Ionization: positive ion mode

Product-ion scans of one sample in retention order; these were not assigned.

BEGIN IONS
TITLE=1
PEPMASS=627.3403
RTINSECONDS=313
625.320 999
227.127 756
624.031 721
609.324 680
439.229 377
213.112 331
401.218 225
125.095 209
610.329 203
625.034 179
453.250 177
149.098 155
145.102 154
139.077 146
383.206 146
107.084 141
624.343 135
161.096 126
END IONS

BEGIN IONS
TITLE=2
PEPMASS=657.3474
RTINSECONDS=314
227.127 999
469.244 840
415.233 725
397.223 431
654.382 389
655.307 384
639.332 331
621.331 317
171.100 279
451.236 262
470.254 250
655.410 250
657.349 210
654.893 195
640.337 179
416.237 164
199.129 162
151.113 157
END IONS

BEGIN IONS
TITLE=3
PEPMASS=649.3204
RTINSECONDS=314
649.320 999
647.403 138
647.357 118
646.408 98
249.110 73
215.123 54
461.215 49
227.127 48
645.412 42
133.085 40
437.213 40
423.201 39
341.260 37
610.374 36
363.220 33
184.069 32
137.129 31
463.250 31
END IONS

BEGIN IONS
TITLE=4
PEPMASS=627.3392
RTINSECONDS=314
625.321 999
227.129 803
609.323 799
624.031 489
401.218 461
383.205 421
213.112 391
439.230 357
189.112 317
624.339 289
453.253 275
384.211 227
125.100 213
214.115 207
610.352 201
593.372 161
163.110 160
228.130 155
END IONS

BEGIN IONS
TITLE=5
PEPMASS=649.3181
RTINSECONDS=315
649.318 999
647.403 216
647.356 206
646.368 121
227.128 111
645.406 68
109.099 58
337.235 57
321.237 54
629.369 51
646.849 50
613.365 49
475.224 48
133.087 46
199.136 46
381.230 44
331.188 40
155.093 40
END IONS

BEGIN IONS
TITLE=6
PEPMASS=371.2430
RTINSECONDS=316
371.243 999
125.098 361
369.267 255
127.112 165
227.128 122
268.256 109
135.139 102
189.111 102
369.321 94
293.199 87
245.076 74
97.100 72
109.098 70
83.085 67
337.253 67
177.158 65
269.264 65
196.093 63
END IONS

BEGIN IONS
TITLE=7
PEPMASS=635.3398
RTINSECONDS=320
635.341 999
633.365 289
319.222 91
632.351 78
227.126 66
447.237 65
632.417 60
279.228 55
448.238 55
249.106 45
409.218 41
632.859 39
615.391 35
137.097 35
320.226 35
235.132 33
317.208 30
617.384 30
END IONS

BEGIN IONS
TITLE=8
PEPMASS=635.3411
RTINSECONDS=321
635.342 999
633.360 279
633.436 114
632.375 92
319.222 84
632.854 79
325.275 64
227.122 60
475.224 57
177.115 53
339.190 49
619.425 47
199.131 47
153.089 46
448.241 44
125.095 37
291.181 37
317.194 36
END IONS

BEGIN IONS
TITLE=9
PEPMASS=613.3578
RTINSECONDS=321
611.347 999
613.366 945
227.127 938
610.326 819
387.234 761
369.227 744
610.356 639
453.248 581
595.354 523
163.110 408
425.251 401
581.343 333
611.853 333
610.486 309
610.841 285
283.153 279
596.354 269
454.257 262
END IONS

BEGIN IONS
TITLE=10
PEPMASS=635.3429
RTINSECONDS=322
635.341 999
633.367 565
632.375 220
633.327 219
632.857 197
227.125 142
133.085 133
447.232 89
215.127 80
139.111 78
249.107 77
147.117 76
633.480 75
157.103 72
291.196 71
632.300 70
307.279 65
365.226 62
END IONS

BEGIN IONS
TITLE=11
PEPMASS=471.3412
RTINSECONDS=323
453.337 999
469.334 650
184.073 554
469.252 409
455.294 397
468.293 385
359.173 331
192.110 319
245.176 313
197.133 307
155.141 295
107.082 289
227.133 289
435.324 289
231.177 283
395.244 283
137.133 277
85.065 265
END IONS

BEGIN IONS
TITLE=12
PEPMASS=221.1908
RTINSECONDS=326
221.190 999
155.118 122
138.125 119
203.179 109
109.097 102
196.129 99
193.125 95
108.089 92
175.111 92
203.124 92
181.101 85
165.054 82
107.090 75
121.102 75
161.102 75
165.088 68
201.035 68
214.120 68
END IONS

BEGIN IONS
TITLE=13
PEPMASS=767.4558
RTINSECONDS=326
767.454 999
765.431 301
764.442 131
511.337 114
579.349 93
763.462 91
227.127 90
749.441 55
512.347 54
581.335 50
199.133 49
545.314 44
267.122 43
353.226 43
171.098 42
751.426 42
189.113 41
580.364 40
END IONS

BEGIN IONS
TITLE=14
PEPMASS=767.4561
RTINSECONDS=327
767.452 999
765.436 234
764.445 126
579.351 100
511.332 78
353.236 61
763.461 61
215.131 52
765.936 44
764.942 43
763.420 43
293.208 41
167.069 41
749.434 40
439.230 40
227.130 38
580.348 37
133.084 36
END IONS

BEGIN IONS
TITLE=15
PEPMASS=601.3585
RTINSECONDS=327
413.252 999
227.127 863
415.235 649
583.342 501
599.364 465
397.226 392
125.096 320
598.358 289
584.349 222
189.108 218
171.101 204
291.193 180
243.164 178
228.132 166
133.103 162
139.111 160
414.255 154
416.236 154
END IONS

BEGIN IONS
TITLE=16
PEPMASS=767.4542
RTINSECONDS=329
767.459 999
765.441 360
764.441 120
579.344 112
215.125 92
353.232 83
227.125 80
191.109 68
135.115 61
763.913 61
765.555 59
764.945 57
177.111 54
207.140 52
417.247 50
765.947 50
748.403 49
595.363 47
END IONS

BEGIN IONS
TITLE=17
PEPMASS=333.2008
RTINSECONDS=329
333.203 999
331.210 92
330.333 84
96.095 61
129.070 61
177.153 61
300.176 59
331.188 59
124.073 57
207.105 57
225.105 57
163.143 55
149.059 52
231.138 52
311.196 52
331.159 52
195.097 50
255.168 50
END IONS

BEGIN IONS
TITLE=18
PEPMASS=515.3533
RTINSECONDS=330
515.356 999
513.351 257
513.282 110
225.152 61
512.352 50
512.280 47
165.129 40
157.086 39
370.199 37
361.184 36
385.194 36
497.354 34
499.338 33
152.085 32
385.273 32
267.082 31
453.290 31
319.226 30
END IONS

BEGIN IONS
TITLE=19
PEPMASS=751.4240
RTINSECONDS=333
751.417 999
749.433 808
749.493 371
227.129 290
747.458 203
748.436 182
735.419 159
119.086 142
223.129 140
565.302 133
89.060 128
748.493 126
351.215 119
605.375 119
748.392 112
175.094 107
209.127 107
487.231 107
END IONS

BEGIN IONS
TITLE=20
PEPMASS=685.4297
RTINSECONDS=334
685.430 999
683.380 587
682.437 178
89.061 159
227.127 153
184.071 136
683.891 130
667.412 128
299.158 119
682.344 119
175.109 111
215.127 111
133.085 109
665.407 105
311.142 100
501.308 100
199.135 96
325.267 96
END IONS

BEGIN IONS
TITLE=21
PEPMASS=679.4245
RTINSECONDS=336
677.366 999
491.314 202
676.405 170
677.482 165
184.074 120
515.332 86
371.219 83
659.373 81
451.226 65
662.388 65
215.131 63
109.103 62
672.441 62
145.103 60
189.109 58
463.247 58
295.202 55
359.218 55
END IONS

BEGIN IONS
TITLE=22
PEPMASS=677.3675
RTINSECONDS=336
677.371 999
675.397 237
675.349 182
491.322 149
184.078 103
657.404 89
674.423 89
189.126 83
639.436 80
149.095 74
162.106 72
663.365 72
519.300 69
433.319 67
674.483 65
171.102 62
451.315 61
245.132 59
END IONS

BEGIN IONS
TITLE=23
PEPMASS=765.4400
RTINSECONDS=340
765.440 999
763.430 295
577.339 115
215.133 104
762.445 102
761.433 77
575.309 68
133.090 64
647.416 63
125.095 61
199.133 61
761.946 60
577.311 59
189.113 57
419.223 57
761.385 56
141.093 53
351.215 53
END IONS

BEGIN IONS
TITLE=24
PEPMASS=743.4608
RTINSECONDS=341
227.127 999
415.234 473
741.440 340
397.224 336
399.239 267
740.420 228
189.111 208
607.346 202
293.210 200
125.096 197
275.201 189
537.336 189
437.254 176
171.100 173
739.471 165
228.129 152
740.385 152
741.921 152
END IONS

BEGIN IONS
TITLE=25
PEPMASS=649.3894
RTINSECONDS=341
649.398 999
647.383 533
647.886 296
307.265 224
646.393 211
647.317 173
646.892 150
646.341 145
375.208 141
217.113 130
323.253 107
133.089 90
629.392 90
335.220 87
227.127 85
282.177 78
171.104 74
331.220 74
END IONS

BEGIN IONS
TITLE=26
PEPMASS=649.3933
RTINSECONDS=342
649.393 999
647.377 396
307.260 287
646.379 220
646.893 166
647.884 152
139.108 108
163.109 104
193.127 97
259.166 92
227.125 89
167.066 85
366.124 84
87.048 82
239.144 82
461.247 82
491.278 79
159.120 73
END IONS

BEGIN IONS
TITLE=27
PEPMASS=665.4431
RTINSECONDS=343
665.444 999
663.343 325
307.264 265
663.406 239
662.410 157
133.085 125
227.133 119
523.365 114
167.109 105
259.156 91
177.110 82
209.080 80
215.133 80
339.172 71
161.096 69
135.079 68
337.214 68
367.251 68
END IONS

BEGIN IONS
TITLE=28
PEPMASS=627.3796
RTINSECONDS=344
627.383 999
624.031 442
625.362 374
307.265 309
624.365 232
625.326 198
89.061 163
625.035 153
625.861 147
607.891 124
608.394 124
213.114 109
177.112 99
453.246 99
593.381 90
624.435 90
355.218 88
542.007 85
END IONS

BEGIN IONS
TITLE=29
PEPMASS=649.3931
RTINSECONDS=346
649.395 999
647.342 580
647.380 455
646.371 196
646.883 191
647.435 176
307.264 165
647.883 145
308.270 142
99.044 78
607.365 73
147.118 72
197.119 66
245.144 66
630.412 65
307.106 63
317.206 63
629.301 62
END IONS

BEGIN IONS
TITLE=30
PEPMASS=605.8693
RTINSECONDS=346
605.871 999
603.368 721
307.258 451
603.859 438
604.359 436
602.863 355
602.364 322
89.061 174
215.129 174
133.089 163
95.090 153
151.105 150
259.150 150
537.341 150
586.372 150
335.246 148
525.340 143
567.334 135
END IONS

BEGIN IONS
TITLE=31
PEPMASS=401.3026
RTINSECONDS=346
399.248 999
119.084 913
360.224 695
121.098 565
265.120 492
324.208 434
83.086 405
240.217 405
267.125 405
99.040 391
135.067 376
187.042 376
213.038 376
219.160 376
229.199 376
306.142 376
181.059 362
187.145 362
END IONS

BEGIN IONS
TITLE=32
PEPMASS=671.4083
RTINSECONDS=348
671.410 999
669.399 230
651.403 168
307.261 145
668.391 126
651.911 105
133.084 103
669.901 92
653.400 89
668.940 82
81.072 77
308.266 75
151.109 73
227.128 71
468.328 69
275.180 60
660.914 60
465.288 58
END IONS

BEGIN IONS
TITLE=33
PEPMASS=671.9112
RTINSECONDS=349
671.912 999
669.420 310
668.401 283
670.385 252
227.129 247
307.261 245
133.085 145
467.295 112
483.308 112
637.400 111
125.095 107
313.678 105
357.214 105
668.938 105
669.916 100
165.091 95
177.113 90
309.191 90
END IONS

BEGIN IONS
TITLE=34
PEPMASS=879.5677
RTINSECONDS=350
879.564 999
877.547 209
877.478 125
875.522 62
875.845 62
863.576 51
877.422 48
581.318 43
864.532 42
307.260 41
95.086 36
840.583 35
133.084 34
319.154 34
308.268 33
215.085 32
781.535 32
215.126 30
END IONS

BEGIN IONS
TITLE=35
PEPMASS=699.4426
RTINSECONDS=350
699.442 999
697.421 330
189.118 149
696.416 111
696.888 103
215.121 76
679.447 73
307.262 72
133.083 70
681.422 68
293.214 61
696.476 59
171.102 58
542.288 52
253.151 50
660.412 50
678.463 50
101.058 47
END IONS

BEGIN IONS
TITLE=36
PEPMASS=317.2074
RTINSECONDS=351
317.209 999
315.196 103
239.238 98
193.130 55
97.102 54
307.179 49
241.140 46
273.213 46
248.156 42
186.156 38
158.058 37
83.084 35
106.071 35
255.214 35
149.100 33
155.147 32
88.074 31
158.997 31
END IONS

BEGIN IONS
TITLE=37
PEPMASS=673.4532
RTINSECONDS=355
673.451 999
670.400 342
670.902 333
671.406 292
323.263 144
671.889 121
655.404 107
177.113 77
215.127 72
655.437 71
133.098 67
485.294 65
221.138 63
197.134 61
669.896 60
185.099 57
325.274 56
125.091 54
END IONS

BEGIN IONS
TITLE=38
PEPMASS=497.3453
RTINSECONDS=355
497.345 999
184.073 406
495.336 100
99.043 50
494.797 48
494.299 46
307.262 40
481.352 37
185.079 32
245.226 29
369.210 28
169.106 27
184.039 27
125.116 26
227.125 26
245.139 26
307.191 24
353.264 24
END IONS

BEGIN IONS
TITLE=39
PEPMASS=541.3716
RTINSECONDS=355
541.370 999
539.324 366
538.820 75
538.327 67
213.112 50
539.261 50
323.258 50
89.059 44
125.097 42
163.109 35
524.294 31
276.200 30
371.214 30
228.129 30
291.195 30
357.237 29
227.122 28
539.830 28
END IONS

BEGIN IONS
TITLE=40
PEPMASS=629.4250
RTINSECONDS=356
629.425 999
626.374 524
626.877 307
627.378 301
323.262 135
611.399 61
627.883 54
165.124 51
437.295 50
215.123 45
327.186 45
307.269 43
317.209 43
302.180 40
604.828 40
227.132 39
469.227 39
179.145 37
END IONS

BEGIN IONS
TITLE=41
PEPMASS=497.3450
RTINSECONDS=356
497.346 999
184.073 405
495.318 76
494.302 68
494.800 40
307.257 39
478.328 39
479.333 35
185.080 35
89.058 30
477.326 25
109.100 24
177.108 24
81.068 21
323.255 21
145.106 19
161.134 18
443.894 16
END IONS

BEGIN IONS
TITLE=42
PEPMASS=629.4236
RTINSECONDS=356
629.425 999
626.376 393
626.872 285
627.378 208
323.260 66
611.389 63
317.207 56
307.268 46
89.058 43
369.203 43
123.115 41
233.153 39
123.079 38
491.292 38
627.881 36
87.042 36
266.176 35
147.119 34
END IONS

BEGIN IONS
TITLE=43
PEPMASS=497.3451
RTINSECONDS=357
497.344 999
184.073 330
495.329 115
494.292 63
307.264 41
227.128 34
494.792 33
494.351 33
310.247 30
89.058 29
481.333 25
83.086 25
199.132 25
323.261 25
479.331 25
480.347 25
495.257 25
133.101 23
END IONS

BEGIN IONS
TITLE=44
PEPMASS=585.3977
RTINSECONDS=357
585.396 999
582.352 281
583.344 227
583.377 222
582.853 216
177.112 71
583.849 58
323.250 57
279.231 56
133.087 42
569.360 41
317.205 38
546.365 34
155.109 33
327.192 32
184.120 31
83.087 30
293.206 30
END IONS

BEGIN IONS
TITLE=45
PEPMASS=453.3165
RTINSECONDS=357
453.320 999
451.285 92
435.317 70
451.251 62
135.076 60
433.294 50
329.183 48
219.170 43
417.720 42
450.292 41
263.129 38
122.096 37
173.132 37
307.251 36
131.097 34
189.099 34
438.324 34
151.032 33
END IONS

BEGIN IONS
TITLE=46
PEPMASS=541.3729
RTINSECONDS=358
541.370 999
539.351 357
539.320 326
538.326 150
538.825 132
213.113 96
383.209 79
527.313 73
227.125 71
539.809 68
133.086 62
357.221 52
307.269 48
401.216 47
175.103 45
127.110 39
323.257 39
139.074 37
END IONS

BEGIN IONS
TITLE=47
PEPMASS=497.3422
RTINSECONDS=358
497.344 999
184.073 544
495.326 170
494.293 90
307.266 64
83.084 57
199.132 56
494.807 51
95.083 42
313.274 41
494.352 37
255.176 35
481.341 35
149.094 34
188.078 34
227.197 34
125.002 33
443.257 31
END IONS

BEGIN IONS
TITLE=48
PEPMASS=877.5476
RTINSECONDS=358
877.550 999
875.528 141
283.156 118
301.162 90
323.258 83
133.086 74
277.213 74
539.402 74
875.041 74
313.272 72
583.289 71
439.185 67
874.494 63
874.547 61
863.498 55
874.031 53
181.122 51
569.797 49
END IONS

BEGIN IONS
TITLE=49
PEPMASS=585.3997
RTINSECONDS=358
585.392 999
582.353 545
582.848 539
583.367 347
133.085 153
583.290 122
583.847 85
317.212 69
463.331 65
317.156 64
177.113 63
189.112 61
287.143 58
323.254 56
393.984 52
583.247 52
213.117 51
96.092 50
END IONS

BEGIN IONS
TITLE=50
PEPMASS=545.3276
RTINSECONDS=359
543.322 999
371.243 990
401.217 964
213.113 959
383.208 913
542.367 886
527.328 801
227.125 692
543.378 593
357.238 484
528.319 470
245.141 366
214.115 316
125.095 271
511.426 253
105.071 240
157.091 240
83.087 217
END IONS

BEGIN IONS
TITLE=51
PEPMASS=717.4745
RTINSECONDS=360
717.480 999
714.414 170
715.431 122
215.134 81
714.930 73
715.938 66
337.203 63
227.131 61
184.074 61
307.268 55
153.090 48
141.092 41
679.423 41
277.210 39
135.116 37
461.248 36
163.113 35
367.192 35
END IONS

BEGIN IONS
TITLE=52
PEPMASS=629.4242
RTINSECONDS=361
629.421 999
627.383 122
626.877 97
626.386 93
627.323 36
307.260 34
125.098 34
137.095 32
611.417 32
457.264 32
467.316 29
609.407 28
99.080 27
627.887 27
133.085 25
627.453 24
98.104 23
612.413 23
END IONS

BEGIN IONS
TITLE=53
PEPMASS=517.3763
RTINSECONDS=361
245.135 999
227.126 980
515.367 854
311.255 669
499.357 662
481.348 584
184.071 511
243.120 410
307.259 396
482.359 322
515.303 311
89.059 274
227.200 229
329.266 229
125.094 215
328.242 211
171.098 200
233.191 196
END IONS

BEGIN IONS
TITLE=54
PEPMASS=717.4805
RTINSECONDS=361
717.474 999
715.428 252
714.437 135
189.115 75
227.129 73
215.137 72
713.441 72
697.414 65
713.941 64
307.259 62
337.202 62
679.424 61
184.073 59
365.216 59
149.130 58
245.147 58
277.213 56
677.415 54
END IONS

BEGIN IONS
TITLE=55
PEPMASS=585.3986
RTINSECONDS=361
585.398 999
582.352 126
583.350 95
307.261 65
133.084 51
89.059 41
583.858 38
567.355 36
582.848 27
317.208 26
567.433 17
291.186 16
301.141 16
261.181 15
211.102 13
339.268 13
177.118 12
221.137 12
END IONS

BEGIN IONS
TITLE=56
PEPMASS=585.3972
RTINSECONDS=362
585.395 999
583.357 113
582.366 73
307.261 64
582.846 44
583.303 32
569.374 30
345.201 29
308.266 26
89.058 26
568.417 25
583.887 22
261.044 20
583.841 20
99.081 19
287.149 18
133.107 17
245.195 17
END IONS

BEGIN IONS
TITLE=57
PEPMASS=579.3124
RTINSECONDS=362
579.315 999
577.329 583
307.262 264
576.331 165
391.210 151
545.410 77
147.119 72
323.250 72
577.419 72
89.063 71
79.056 68
308.263 68
371.244 68
235.130 65
561.337 65
433.233 64
131.065 61
569.283 61
END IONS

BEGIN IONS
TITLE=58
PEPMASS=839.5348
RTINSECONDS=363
839.536 999
836.484 83
835.509 67
837.512 52
227.200 51
836.534 42
184.071 23
835.460 22
837.599 22
836.615 22
835.599 21
228.203 18
837.019 18
133.088 18
293.211 17
836.971 16
89.061 16
177.112 14
END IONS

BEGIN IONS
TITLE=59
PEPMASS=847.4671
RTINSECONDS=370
847.466 999
184.070 117
844.503 102
347.095 89
845.484 81
429.166 76
845.438 72
659.369 64
215.128 62
497.311 59
845.027 54
685.401 51
304.101 50
591.208 47
686.418 47
592.235 46
432.209 44
307.264 44
END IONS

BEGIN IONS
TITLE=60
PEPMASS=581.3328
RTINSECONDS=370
581.332 999
393.224 99
579.355 89
325.268 87
89.060 59
578.337 59
579.310 53
561.395 50
437.210 48
227.128 46
221.136 43
211.091 42
578.860 41
133.083 39
183.135 33
307.258 33
410.265 32
394.229 31
END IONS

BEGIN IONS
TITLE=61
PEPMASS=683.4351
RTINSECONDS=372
683.434 999
681.408 67
597.322 44
680.505 37
307.262 31
184.074 25
680.406 25
681.343 24
518.411 23
598.336 22
680.917 21
325.269 19
262.102 18
287.141 17
215.123 17
199.135 16
215.091 16
89.058 15
END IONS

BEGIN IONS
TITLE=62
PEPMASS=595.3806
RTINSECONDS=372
595.380 999
593.350 84
307.264 52
592.351 47
325.273 42
297.243 42
161.096 40
279.238 34
89.060 27
509.275 26
207.145 25
127.036 22
217.100 21
453.270 21
510.276 21
592.820 21
561.345 20
319.229 19
END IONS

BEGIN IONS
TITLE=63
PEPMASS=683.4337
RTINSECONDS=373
683.435 999
681.427 56
680.406 22
597.320 17
184.077 17
649.463 16
215.125 15
243.115 15
680.479 15
611.339 14
307.262 14
481.299 13
323.251 12
598.332 12
500.403 12
277.187 12
331.173 12
680.938 11
END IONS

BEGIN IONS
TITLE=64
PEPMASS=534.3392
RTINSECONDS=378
534.338 999
531.381 187
531.330 119
133.086 119
532.385 94
531.845 68
532.321 54
89.062 51
177.110 44
166.088 37
199.125 36
523.841 35
323.252 35
324.260 33
221.138 25
227.128 23
298.163 22
144.077 21
END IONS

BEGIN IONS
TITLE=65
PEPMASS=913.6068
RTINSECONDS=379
913.607 999
909.659 26
89.061 19
911.499 14
910.607 12
910.667 11
133.088 10
909.508 10
911.607 10
161.117 10
892.543 9
215.128 9
910.515 9
445.360 7
897.558 7
910.044 7
289.090 7
545.347 7
END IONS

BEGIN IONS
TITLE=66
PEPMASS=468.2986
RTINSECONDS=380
468.299 999
89.060 137
465.289 132
133.084 129
177.111 120
465.791 105
188.100 68
457.305 43
144.076 38
283.179 38
373.215 37
80.055 36
466.283 32
254.142 29
155.099 25
232.131 23
87.047 23
199.121 22
END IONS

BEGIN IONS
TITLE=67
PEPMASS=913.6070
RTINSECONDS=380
913.606 999
909.658 37
910.646 16
911.573 14
910.558 10
911.491 8
89.061 7
177.112 7
909.524 7
171.102 6
911.685 6
229.142 6
422.264 6
283.192 5
497.332 5
911.640 5
315.230 5
876.491 5
END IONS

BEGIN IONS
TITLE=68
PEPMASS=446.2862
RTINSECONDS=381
446.284 999
443.335 152
444.337 97
443.782 75
177.109 74
133.086 65
89.060 60
188.103 44
443.280 41
444.282 40
155.097 36
427.359 33
121.103 26
409.349 24
232.127 24
199.126 23
213.224 23
166.090 21
END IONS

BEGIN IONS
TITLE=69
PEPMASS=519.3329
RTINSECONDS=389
517.371 999
519.333 497
89.059 38
177.113 34
133.084 24
95.085 21
184.076 21
516.325 21
END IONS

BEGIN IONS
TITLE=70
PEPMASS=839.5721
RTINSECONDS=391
839.569 999
837.520 34
835.617 29
837.679 15
184.070 13
836.581 13
133.086 13
503.292 13
838.013 12
835.527 10
835.453 10
836.487 9
817.521 8
385.213 8
837.632 8
156.110 8
379.284 7
541.338 7
END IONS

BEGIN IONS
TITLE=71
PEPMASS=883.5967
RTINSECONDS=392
883.596 999
880.646 26
881.515 19
879.648 17
881.569 17
879.578 15
880.528 15
881.462 12
879.535 11
881.637 11
133.085 11
857.405 9
857.500 9
855.524 8
467.364 8
789.311 8
307.263 8
122.106 7
END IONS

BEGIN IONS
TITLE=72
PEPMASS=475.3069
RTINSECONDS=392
475.308 999
473.348 243
89.060 143
472.290 95
133.085 92
472.799 64
325.277 52
155.098 43
277.088 30
151.108 27
113.129 26
99.119 23
188.101 23
326.276 23
329.184 23
373.211 22
131.108 22
437.241 22
END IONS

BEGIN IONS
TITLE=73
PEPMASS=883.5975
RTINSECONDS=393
883.599 999
879.644 25
880.551 15
215.127 15
881.645 15
89.059 14
879.561 14
882.023 13
880.638 10
233.188 9
879.513 9
881.571 9
880.490 9
269.138 7
287.207 7
880.940 7
881.447 6
516.322 6
END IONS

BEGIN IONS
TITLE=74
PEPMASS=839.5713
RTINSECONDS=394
839.572 999
835.616 21
835.512 14
837.498 12
313.278 11
836.607 9
89.059 7
836.487 7
107.083 6
836.026 6
217.133 6
791.490 5
489.321 5
579.328 5
820.488 5
228.057 5
END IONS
